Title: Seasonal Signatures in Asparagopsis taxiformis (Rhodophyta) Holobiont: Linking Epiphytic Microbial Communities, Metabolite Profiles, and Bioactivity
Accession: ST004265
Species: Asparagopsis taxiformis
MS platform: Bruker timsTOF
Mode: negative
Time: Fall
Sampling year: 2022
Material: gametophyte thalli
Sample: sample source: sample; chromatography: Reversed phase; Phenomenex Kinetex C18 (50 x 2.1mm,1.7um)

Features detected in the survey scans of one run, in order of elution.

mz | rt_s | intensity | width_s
670.6406 | 378 | 2.2e3 | 13
628.5915 | 378 | 1.8e3 | 30
690.5422 | 378 | 1.5e3 | 10
316.7406 | 378 | 1.5e3 | 28
126.9209 | 378 | 1.4e3 | 17
538.7355 | 378 | 1.4e3 | 5
566.6782 | 378 | 1.4e3 | 7
624.6558 | 379 | 5.6e3 | 20
596.6071 | 379 | 3.3e3 | 23
764.4428 | 379 | 2.7e3 | 14
496.6722 | 379 | 2.7e3 | 34
576.7162 | 379 | 2.2e3 | 6
768.4418 | 379 | 1.8e3 | 10
252.7523 | 379 | 1.4e3 | 14
514.6823 | 379 | 1.4e3 | 6
590.6094 | 380 | 3.7e3 | 18
704.4073 | 380 | 3.0e3 | 6
702.4108 | 380 | 2.5e3 | 6
628.4942 | 380 | 2.4e3 | 4
512.6818 | 380 | 1.8e3 | 11
586.5841 | 380 | 1.7e3 | 6
419.1834 | 380 | 1.5e3 | 8
250.7541 | 380 | 1.5e3 | 16
350.8344 | 380 | 1.3e3 | 21
310.8396 | 380 | 1.3e3 | 5
451.2095 | 380 | 1.3e3 | 6
598.6034 | 380 | 1.2e3 | 6
622.5591 | 381 | 5.7e3 | 7
620.5610 | 381 | 5.5e3 | 7
239.0601 | 381 | 3.7e3 | 6
624.5571 | 381 | 3.6e3 | 7
638.5976 | 381 | 3.4e3 | 32
642.5946 | 381 | 2.9e3 | 25
666.5935 | 381 | 2.1e3 | 6
594.6704 | 381 | 1.8e3 | 10
312.7736 | 381 | 1.6e3 | 36
664.5948 | 381 | 1.5e3 | 9
584.5868 | 381 | 1.3e3 | 8
293.7683 | 381 | 1.1e3 | 15
640.5962 | 383 | 3.8e3 | 24
596.6677 | 383 | 2.6e3 | 10
544.7921 | 383 | 2.4e3 | 5
546.7903 | 383 | 2.3e3 | 6
668.5866 | 383 | 2.1e3 | 26
604.5300 | 383 | 1.9e3 | 6
706.6247 | 383 | 1.8e3 | 5
670.5880 | 383 | 1.3e3 | 4
679.5210 | 384 | 5.6e3 | 5
725.5092 | 384 | 5.2e3 | 7
727.5084 | 384 | 4.8e3 | 5
772.4137 | 384 | 3.8e3 | 6
208.8294 | 384 | 3.6e3 | 50
782.4027 | 384 | 3.2e3 | 6
401.7634 | 384 | 2.5e3 | 5
399.7654 | 384 | 2.4e3 | 5
677.5240 | 384 | 2.3e3 | 5
598.6663 | 384 | 1.6e3 | 23
210.8403 | 384 | 1.3e3 | 20
723.5118 | 385 | 4.1e3 | 6
670.5049 | 385 | 3.8e3 | 11
662.5131 | 385 | 3.5e3 | 7
685.5140 | 385 | 3.1e3 | 7
492.6755 | 385 | 2.8e3 | 31
636.5995 | 385 | 2.3e3 | 36
752.4168 | 385 | 1.6e3 | 5
412.7497 | 386 | 3.8e3 | 17
414.7477 | 386 | 3.7e3 | 20
212.8383 | 386 | 2.3e3 | 54
538.6650 | 386 | 1.9e3 | 13
686.6851 | 386 | 1.8e3 | 5
416.7460 | 386 | 1.5e3 | 8
354.9013 | 387 | 3.3e3 | 10
526.6642 | 387 | 3.1e3 | 7
431.1460 | 387 | 2.5e3 | 6
352.9033 | 387 | 2.2e3 | 6
540.6632 | 387 | 2.2e3 | 14
528.6618 | 387 | 2.0e3 | 5
542.6598 | 387 | 1.8e3 | 10
356.9000 | 387 | 1.8e3 | 6
726.5131 | 387 | 1.8e3 | 8
310.7753 | 387 | 1.7e3 | 43
463.1725 | 387 | 1.6e3 | 5
458.7378 | 387 | 1.6e3 | 13
560.6012 | 387 | 1.1e3 | 10
284.7420 | 388 | 5.6e3 | 61
550.6635 | 388 | 5.4e3 | 9
548.6650 | 388 | 3.9e3 | 9
552.6623 | 388 | 3.7e3 | 9
674.5172 | 388 | 2.1e3 | 23
460.7351 | 388 | 2.0e3 | 20
674.6350 | 388 | 1.9e3 | 7
672.6369 | 388 | 1.8e3 | 22
672.5152 | 388 | 1.8e3 | 11
546.6669 | 388 | 1.8e3 | 11
286.9709 | 388 | 1.3e3 | 11
688.5838 | 388 | 1.2e3 | 7
636.5146 | 390 | 5.6e3 | 6
766.4261 | 390 | 5.2e3 | 6
223.1343 | 390 | 5.2e3 | 10
760.4313 | 390 | 5.0e3 | 7
292.8145 | 390 | 4.9e3 | 9
704.6487 | 390 | 4.2e3 | 9
290.8162 | 390 | 4.1e3 | 11
445.1623 | 390 | 3.8e3 | 6
282.9746 | 390 | 3.5e3 | 14
642.5095 | 390 | 3.4e3 | 6
702.6514 | 390 | 3.1e3 | 9
583.6499 | 390 | 3.1e3 | 5
706.6486 | 390 | 3.0e3 | 8
634.5137 | 390 | 2.6e3 | 5
444.8123 | 390 | 2.3e3 | 6
768.4269 | 390 | 1.9e3 | 6
676.5134 | 390 | 1.8e3 | 21
758.4330 | 390 | 1.8e3 | 6
446.8094 | 390 | 1.7e3 | 11
606.6628 | 390 | 1.6e3 | 9
342.7489 | 391 | 4.2e3 | 36
206.8315 | 391 | 3.8e3 | 52
622.6034 | 391 | 2.8e3 | 7
620.6047 | 391 | 2.4e3 | 10
618.6055 | 391 | 1.8e3 | 7
652.6326 | 391 | 1.5e3 | 11
608.6625 | 391 | 1.4e3 | 6
255.2338 | 391 | 1.3e3 | 17
654.6606 | 392 | 5.4e3 | 7
288.7382 | 392 | 5.1e3 | 53
702.4248 | 392 | 5.0e3 | 8
592.5764 | 392 | 5.0e3 | 8
584.6014 | 392 | 3.6e3 | 12
658.6560 | 392 | 3.2e3 | 8
708.4190 | 392 | 3.2e3 | 6
652.6638 | 392 | 3.0e3 | 5
520.6540 | 392 | 1.9e3 | 6
356.8261 | 394 | 5.5e3 | 7
656.6581 | 394 | 5.4e3 | 7
284.9723 | 394 | 5.2e3 | 11
618.5726 | 394 | 4.9e3 | 7
616.5746 | 394 | 4.2e3 | 7
338.7530 | 394 | 3.9e3 | 37
358.8239 | 394 | 3.6e3 | 6
354.8285 | 394 | 2.8e3 | 5
530.6955 | 394 | 2.6e3 | 7
818.4558 | 394 | 2.5e3 | 12
480.6583 | 394 | 2.3e3 | 5
614.5764 | 394 | 2.3e3 | 6
738.5649 | 394 | 1.8e3 | 5
678.5086 | 395 | 3.5e3 | 14
686.5030 | 395 | 3.2e3 | 10
481.0624 | 395 | 2.6e3 | 6
483.0603 | 395 | 2.5e3 | 6
820.4520 | 395 | 2.4e3 | 6
822.4490 | 395 | 1.8e3 | 5
188.9054 | 395 | 1.6e3 | 8
654.4952 | 395 | 1.3e3 | 7
630.6629 | 396 | 4.2e3 | 7
632.6602 | 396 | 3.4e3 | 7
710.5020 | 396 | 2.5e3 | 6
138.9407 | 396 | 2.1e3 | 12
126.9214 | 396 | 2.0e3 | 17
628.6645 | 396 | 2.0e3 | 9
124.9245 | 396 | 1.9e3 | 11
140.9383 | 396 | 1.6e3 | 7
292.8461 | 396 | 1.3e3 | 19
398.6701 | 397 | 3.5e3 | 17
473.0735 | 397 | 3.2e3 | 10
482.5924 | 397 | 2.0e3 | 14
708.5046 | 397 | 1.9e3 | 6
166.9576 | 397 | 1.1e3 | 9
425.1587 | 398 | 5.5e3 | 6
400.6683 | 398 | 4.9e3 | 17
431.1721 | 398 | 3.4e3 | 6
465.0924 | 398 | 2.8e3 | 7
768.5170 | 398 | 2.8e3 | 9
467.0900 | 398 | 2.8e3 | 6
371.0729 | 398 | 2.6e3 | 5
770.5133 | 398 | 2.3e3 | 15
115.0402 | 398 | 2.0e3 | 5
513.0791 | 398 | 1.8e3 | 6
246.8262 | 398 | 1.7e3 | 11
772.5109 | 398 | 1.5e3 | 11
450.6533 | 398 | 1.3e3 | 13
444.6585 | 398 | 1.3e3 | 13
454.6966 | 400 | 5.8e3 | 6
145.0508 | 400 | 4.9e3 | 6
528.5804 | 400 | 4.1e3 | 21
530.5785 | 400 | 2.9e3 | 22
766.5173 | 400 | 2.4e3 | 7
512.7212 | 400 | 2.4e3 | 5
297.1534 | 400 | 2.0e3 | 7
242.8302 | 400 | 1.9e3 | 17
230.8312 | 400 | 1.7e3 | 11
240.7520 | 401 | 4.9e3 | 11
810.4684 | 401 | 3.4e3 | 8
816.4614 | 401 | 3.1e3 | 9
402.6658 | 401 | 3.0e3 | 17
712.5203 | 401 | 2.8e3 | 12
480.5946 | 401 | 2.3e3 | 16
722.4975 | 401 | 2.1e3 | 6
416.7628 | 401 | 1.9e3 | 8
304.8050 | 401 | 1.8e3 | 5
860.4488 | 401 | 1.7e3 | 4
618.5892 | 401 | 1.5e3 | 6
858.4527 | 401 | 1.4e3 | 4
812.4668 | 402 | 5.3e3 | 7
238.7542 | 402 | 5.1e3 | 9
328.8313 | 402 | 3.0e3 | 9
780.3784 | 402 | 2.7e3 | 4
488.9420 | 402 | 2.4e3 | 6
710.5174 | 402 | 2.3e3 | 6
720.4992 | 402 | 2.1e3 | 9
822.3311 | 402 | 2.0e3 | 4
236.7564 | 402 | 1.9e3 | 6
330.8300 | 402 | 1.9e3 | 20
414.7651 | 402 | 1.8e3 | 11
620.5882 | 402 | 1.8e3 | 8
348.7545 | 402 | 1.7e3 | 9
718.5002 | 402 | 1.5e3 | 7
242.7498 | 402 | 1.3e3 | 8
684.5160 | 403 | 5.4e3 | 6
412.9070 | 403 | 3.8e3 | 6
416.9020 | 403 | 3.8e3 | 7
686.5137 | 403 | 3.8e3 | 6
824.3277 | 403 | 2.5e3 | 4
766.4408 | 403 | 2.2e3 | 8
354.9190 | 403 | 2.0e3 | 10
424.6678 | 403 | 2.0e3 | 7
350.7525 | 403 | 1.8e3 | 9
358.9154 | 403 | 1.6e3 | 12
636.5865 | 403 | 1.6e3 | 11
352.0191 | 404 | 3.2e3 | 6
354.0179 | 404 | 3.1e3 | 6
526.5824 | 404 | 2.7e3 | 19
356.9172 | 404 | 2.6e3 | 16
340.9221 | 404 | 2.4e3 | 9
495.3003 | 405 | 3.8e3 | 10
400.8685 | 405 | 2.3e3 | 115
408.8306 | 405 | 1.8e3 | 13
320.7595 | 405 | 1.7e3 | 19
656.4932 | 405 | 1.5e3 | 17
788.4268 | 405 | 1.3e3 | 5
480.7888 | 407 | 5.6e3 | 9
291.2006 | 407 | 4.9e3 | 12
416.7451 | 407 | 2.9e3 | 9
484.7845 | 407 | 2.8e3 | 9
418.7427 | 407 | 2.7e3 | 6
516.6813 | 407 | 2.4e3 | 6
550.6639 | 407 | 2.0e3 | 6
322.7573 | 407 | 1.9e3 | 22
221.1549 | 407 | 1.4e3 | 11
328.8814 | 407 | 1.3e3 | 13
658.6476 | 408 | 4.1e3 | 11
562.6680 | 408 | 3.4e3 | 8
556.6750 | 408 | 3.4e3 | 7
514.7222 | 408 | 2.2e3 | 15
458.8102 | 408 | 2.1e3 | 19
456.8109 | 408 | 2.0e3 | 10
324.7553 | 408 | 1.4e3 | 21
602.6660 | 410 | 5.1e3 | 8
464.8203 | 410 | 4.1e3 | 7
462.8221 | 410 | 3.6e3 | 7
566.7081 | 410 | 3.6e3 | 7
572.7421 | 410 | 3.3e3 | 9
286.9753 | 410 | 3.1e3 | 7
570.7450 | 410 | 3.1e3 | 11
650.6524 | 410 | 3.1e3 | 10
574.7390 | 410 | 2.5e3 | 10
442.8141 | 410 | 2.3e3 | 7
448.8083 | 410 | 2.2e3 | 8
352.8498 | 410 | 1.7e3 | 7
222.9151 | 410 | 1.7e3 | 47
482.6728 | 412 | 6.0e3 | 8
480.6753 | 412 | 4.6e3 | 5
484.6714 | 412 | 4.0e3 | 6
644.5698 | 412 | 3.7e3 | 5
684.5029 | 412 | 3.0e3 | 11
568.7470 | 412 | 2.3e3 | 12
684.5816 | 412 | 2.3e3 | 5
162.9603 | 412 | 2.1e3 | 155
686.5803 | 412 | 1.8e3 | 5
359.1869 | 413 | 5.6e3 | 6
594.9641 | 413 | 4.4e3 | 8
638.5771 | 413 | 4.1e3 | 8
494.8089 | 413 | 3.1e3 | 10
406.8322 | 413 | 1.8e3 | 13
562.5993 | 414 | 5.1e3 | 6
464.6497 | 414 | 4.9e3 | 16
468.6456 | 414 | 4.8e3 | 15
284.8408 | 414 | 4.7e3 | 7
374.7521 | 414 | 3.7e3 | 9
500.8040 | 414 | 3.3e3 | 10
722.4527 | 414 | 3.3e3 | 7
728.4460 | 414 | 3.2e3 | 6
908.3493 | 414 | 1.9e3 | 5
246.9256 | 414 | 1.3e3 | 5
724.4499 | 415 | 6.1e3 | 9
726.4481 | 415 | 5.9e3 | 9
402.7472 | 415 | 4.8e3 | 9
400.7493 | 415 | 4.8e3 | 9
288.8367 | 415 | 4.6e3 | 7
260.8420 | 415 | 4.5e3 | 11
256.8460 | 415 | 4.3e3 | 11
372.7542 | 415 | 4.2e3 | 9
564.5977 | 415 | 4.1e3 | 6
772.4366 | 415 | 3.6e3 | 7
320.8231 | 415 | 3.6e3 | 15
770.4384 | 415 | 2.8e3 | 6
566.5955 | 415 | 2.6e3 | 9
774.4357 | 415 | 2.5e3 | 7
404.7448 | 415 | 2.1e3 | 6
318.8255 | 415 | 2.0e3 | 10
322.8210 | 415 | 1.8e3 | 11
768.4408 | 415 | 1.8e3 | 5
370.7559 | 415 | 1.7e3 | 5
215.8383 | 415 | 1.5e3 | 38
244.9059 | 415 | 1.2e3 | 13
742.5238 | 417 | 5.6e3 | 7
740.5257 | 417 | 5.1e3 | 7
744.5218 | 417 | 4.7e3 | 7
494.6326 | 417 | 3.3e3 | 8
496.6304 | 417 | 3.3e3 | 6
492.6344 | 417 | 2.5e3 | 6
610.6202 | 418 | 6.0e3 | 7
600.6005 | 418 | 4.8e3 | 7
598.6034 | 418 | 4.7e3 | 7
309.1743 | 418 | 4.2e3 | 9
320.8443 | 418 | 3.5e3 | 7
602.5986 | 418 | 2.9e3 | 7
682.5042 | 418 | 2.8e3 | 13
626.6547 | 418 | 2.0e3 | 5
490.9568 | 418 | 1.8e3 | 7
309.8237 | 418 | 1.1e3 | 10
416.9202 | 419 | 5.8e3 | 9
304.8321 | 419 | 5.6e3 | 8
122.9677 | 419 | 5.4e3 | 149
318.8472 | 419 | 5.2e3 | 7
514.6342 | 419 | 4.8e3 | 9
601.7870 | 419 | 4.6e3 | 7
558.5868 | 419 | 4.5e3 | 8
306.8302 | 419 | 4.2e3 | 8
380.7144 | 419 | 4.2e3 | 10
512.6357 | 419 | 4.0e3 | 8
564.5818 | 419 | 3.9e3 | 6
334.8968 | 419 | 3.8e3 | 127
624.6565 | 419 | 3.4e3 | 11
414.9221 | 419 | 3.2e3 | 9
622.6577 | 419 | 3.0e3 | 10
418.9179 | 419 | 2.9e3 | 9
312.9148 | 419 | 2.5e3 | 136
620.6600 | 419 | 1.6e3 | 5
538.7351 | 419 | 1.5e3 | 8
480.6580 | 421 | 4.9e3 | 9
305.2159 | 421 | 3.8e3 | 15
618.5941 | 421 | 1.8e3 | 5
310.8780 | 421 | 1.2e3 | 11
534.6906 | 422 | 5.1e3 | 7
482.6565 | 422 | 3.7e3 | 8
478.6601 | 422 | 3.4e3 | 9
274.1815 | 422 | 2.7e3 | 10
344.8282 | 422 | 2.6e3 | 4
356.8259 | 422 | 2.6e3 | 4
536.6866 | 422 | 1.5e3 | 4
530.6942 | 423 | 5.1e3 | 9
294.9043 | 423 | 3.9e3 | 134
658.5892 | 423 | 2.0e3 | 6
716.4913 | 424 | 5.6e3 | 7
720.4860 | 424 | 5.1e3 | 7
442.7710 | 424 | 3.1e3 | 4
714.4932 | 424 | 2.2e3 | 5
642.5096 | 424 | 2.2e3 | 11
640.5116 | 424 | 2.0e3 | 16
644.5067 | 424 | 1.8e3 | 16
388.7492 | 425 | 3.9e3 | 7
390.7471 | 425 | 3.4e3 | 6
722.4822 | 425 | 2.7e3 | 5
444.7692 | 425 | 2.2e3 | 7
892.3389 | 425 | 2.2e3 | 7
423.6594 | 425 | 1.8e3 | 4
684.5125 | 425 | 1.5e3 | 10
668.5068 | 425 | 1.3e3 | 8
392.7452 | 425 | 1.2e3 | 4
195.1392 | 426 | 2.3e3 | 5
353.2005 | 426 | 2.3e3 | 6
576.5391 | 429 | 6.1e3 | 6
570.5448 | 429 | 5.0e3 | 6
334.7974 | 429 | 3.5e3 | 6
444.7947 | 429 | 2.2e3 | 11
442.7971 | 429 | 2.0e3 | 9
702.9374 | 429 | 1.7e3 | 8
682.5074 | 431 | 4.7e3 | 9
674.5168 | 431 | 4.3e3 | 6
288.8189 | 431 | 4.0e3 | 6
284.8231 | 431 | 4.0e3 | 8
332.7412 | 431 | 3.3e3 | 13
330.7438 | 431 | 2.8e3 | 27
250.7540 | 431 | 2.1e3 | 9
252.7517 | 431 | 1.8e3 | 6
293.1780 | 434 | 5.9e3 | 10
288.7379 | 434 | 1.5e3 | 7
640.5257 | 434 | 1.4e3 | 16
418.6616 | 435 | 4.6e3 | 11
